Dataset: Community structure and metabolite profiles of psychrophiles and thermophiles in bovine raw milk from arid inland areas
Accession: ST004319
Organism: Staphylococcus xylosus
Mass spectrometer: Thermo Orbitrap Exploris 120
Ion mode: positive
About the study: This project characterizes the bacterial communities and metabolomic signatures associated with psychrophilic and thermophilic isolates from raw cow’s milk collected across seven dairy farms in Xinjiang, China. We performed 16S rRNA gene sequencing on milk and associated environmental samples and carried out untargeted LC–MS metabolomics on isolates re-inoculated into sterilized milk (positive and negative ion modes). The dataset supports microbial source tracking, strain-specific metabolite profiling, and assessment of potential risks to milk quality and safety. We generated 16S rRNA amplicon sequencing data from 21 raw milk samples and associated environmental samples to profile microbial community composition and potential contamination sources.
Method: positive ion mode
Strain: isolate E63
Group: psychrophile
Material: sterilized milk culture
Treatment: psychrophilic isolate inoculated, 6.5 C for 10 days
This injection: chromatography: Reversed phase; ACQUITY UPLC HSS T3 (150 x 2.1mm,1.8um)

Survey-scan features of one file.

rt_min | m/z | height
5.17 | 276.175 | 4.8e4
5.17 | 650.606 | 4.6e4
5.17 | 384.309 | 3.0e5
5.17 | 377.181 | 1.3e5
5.17 | 542.842 | 7.3e4
5.17 | 428.336 | 6.9e4
5.17 | 112.520 | 6.7e4
5.17 | 258.207 | 5.7e4
5.17 | 758.222 | 4.6e4
5.18 | 406.353 | 2.4e5
5.18 | 394.207 | 1.5e5
5.18 | 286.159 | 7.5e4
5.18 | 240.196 | 6.5e4
5.18 | 186.222 | 2.4e5
5.18 | 433.274 | 1.0e5
5.18 | 298.159 | 4.5e4
5.19 | 560.345 | 3.7e5
5.19 | 542.675 | 9.1e4
5.19 | 360.233 | 1.2e5
5.19 | 582.326 | 9.4e4
5.20 | 224.092 | 2.0e5
5.20 | 354.226 | 8.4e4
5.20 | 300.217 | 6.9e4
5.20 | 419.812 | 4.5e4
5.20 | 542.885 | 4.5e4
5.20 | 163.112 | 1.4e5
5.20 | 394.036 | 4.4e4
5.21 | 291.299 | 7.2e4
5.21 | 236.144 | 6.1e4
5.21 | 394.288 | 5.5e4
5.21 | 535.239 | 5.4e4
5.21 | 289.272 | 5.2e4
5.21 | 340.329 | 4.4e4
5.21 | 118.528 | 1.2e5
5.21 | 130.533 | 4.8e4
5.22 | 288.175 | 1.9e5
5.22 | 288.263 | 8.3e4
5.22 | 200.201 | 7.7e4
5.22 | 542.508 | 7.0e4
5.22 | 261.893 | 5.5e4
